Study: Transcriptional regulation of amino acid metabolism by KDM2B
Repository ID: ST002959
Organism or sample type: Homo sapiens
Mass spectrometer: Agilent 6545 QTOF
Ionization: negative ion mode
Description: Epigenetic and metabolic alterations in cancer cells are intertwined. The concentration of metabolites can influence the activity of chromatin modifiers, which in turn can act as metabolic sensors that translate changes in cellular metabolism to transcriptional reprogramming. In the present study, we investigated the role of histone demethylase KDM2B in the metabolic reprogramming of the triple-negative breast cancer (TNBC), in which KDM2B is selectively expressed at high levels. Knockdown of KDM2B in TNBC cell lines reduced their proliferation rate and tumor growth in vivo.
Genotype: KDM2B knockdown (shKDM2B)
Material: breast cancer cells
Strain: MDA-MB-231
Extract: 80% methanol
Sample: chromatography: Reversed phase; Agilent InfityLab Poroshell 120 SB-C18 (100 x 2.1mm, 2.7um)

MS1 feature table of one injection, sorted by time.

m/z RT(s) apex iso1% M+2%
284.2229 1004 4.0e4 - -
291.0071 1005 1.3e5 - -
243.1963 1005 1.4e5 19 -
337.1999 1005 3.8e4 - -
136.9902 1006 1.5e5 - -
279.1636 1007 7.7e4 - -
315.2535 1007 2.0e5 21 -
285.2436 1008 1.0e5 24 -
329.2339 1008 4.1e4 - -
279.0485 1010 5.5e4 - -
291.0658 1010 1.4e5 - -
249.1491 1011 1.1e5 - -
273.1271 1011 5.4e4 - -
283.2277 1011 4.8e4 - -
630.3887 1011 4.0e4 - -
329.1699 1011 3.9e4 34 -
144.9908 1011 9.6e4 - -
293.6452 1011 4.8e4 - -
588.2974 1012 1.0e5 28 -
416.3387 1012 5.6e4 - -
610.5610 1012 5.4e4 22 -
188.9323 1012 3.9e4 - -
288.0343 1013 5.3e4 - -
538.3157 1016 1.2e5 34 -
313.2380 1019 2.5e5 19 -
343.2492 1019 4.4e4 24 -
524.2794 1019 4.0e4 - -
423.3267 1020 3.8e4 - -
588.3306 1021 1.9e5 33 -
564.3311 1021 1.1e5 28 -
283.2277 1021 4.7e4 - -
451.0384 1021 4.1e4 - -
337.1992 1022 5.5e4 - -
146.0109 1022 4.4e4 - -
321.1744 1023 5.9e4 20 -
285.2437 1024 3.8e4 - -
180.9721 1025 5.8e4 - -
144.9908 1026 9.8e4 - -
526.3150 1026 4.5e4 - -
632.3604 1026 4.1e4 - -
315.2536 1029 1.0e5 23 -
500.2780 1029 6.4e4 36 -
288.0770 1030 4.7e4 - -
146.0108 1031 4.5e4 - -
588.3309 1033 5.4e4 - -
443.3498 1033 1.7e5 24 -
283.2279 1033 5.5e4 - -
377.2732 1033 4.1e4 29 -
257.2122 1034 1.9e5 19 -
564.3314 1034 4.1e4 31 -
285.2437 1034 3.9e4 - -
206.0164 1034 9.2e4 - -
403.0210 1034 3.7e4 - -
451.0382 1035 5.0e4 - -
273.1271 1036 4.7e4 - -
315.0274 1036 4.0e4 - -
379.1564 1037 7.5e4 25 -
308.0429 1037 7.9e4 - -
297.2431 1038 2.2e5 20 -
397.2269 1038 1.9e5 22 -
540.3322 1039 3.7e5 29 6
361.0112 1039 4.3e4 - -
188.9323 1040 4.6e4 - -
299.2594 1041 1.8e5 17 -
619.2894 1042 1.2e5 30 -
339.2151 1042 1.0e5 17 -
431.3192 1042 7.2e4 - -
317.2334 1042 4.4e4 - -
315.0272 1042 4.3e4 - -
283.0002 1042 4.0e4 - -
327.2539 1043 9.1e4 18 -
383.3173 1043 4.9e4 - -
161.0231 1043 5.0e4 - -
421.2267 1045 1.0e5 26 -
441.2522 1045 9.0e4 23 -
146.0108 1045 4.4e4 - -
297.2430 1047 3.4e5 25 -
343.2491 1047 4.5e4 - -
465.2892 1047 2.4e5 25 -
144.9908 1047 9.8e4 - -
452.2793 1047 8.6e4 27 -
146.0300 1048 4.6e4 - -
283.2278 1049 1.6e5 16 -
478.2935 1049 1.1e5 33 -
299.2594 1049 2.3e5 19 -
613.3642 1049 4.3e4 - -
377.2731 1049 4.0e4 - -
451.3070 1050 4.3e4 - -
467.3046 1052 1.2e5 29 -
608.3171 1053 4.8e4 37 -
485.2786 1053 4.1e4 23 -
530.3028 1053 3.7e4 - -
323.1902 1054 1.1e5 23 -
379.0015 1054 3.7e4 - -
522.2841 1055 1.6e5 26 -
451.0024 1056 3.7e4 - -
528.3107 1056 6.1e4 33 -
579.3920 1058 4.8e4 44 -
180.9721 1058 6.3e4 - -
497.0245 1058 4.1e4 - -
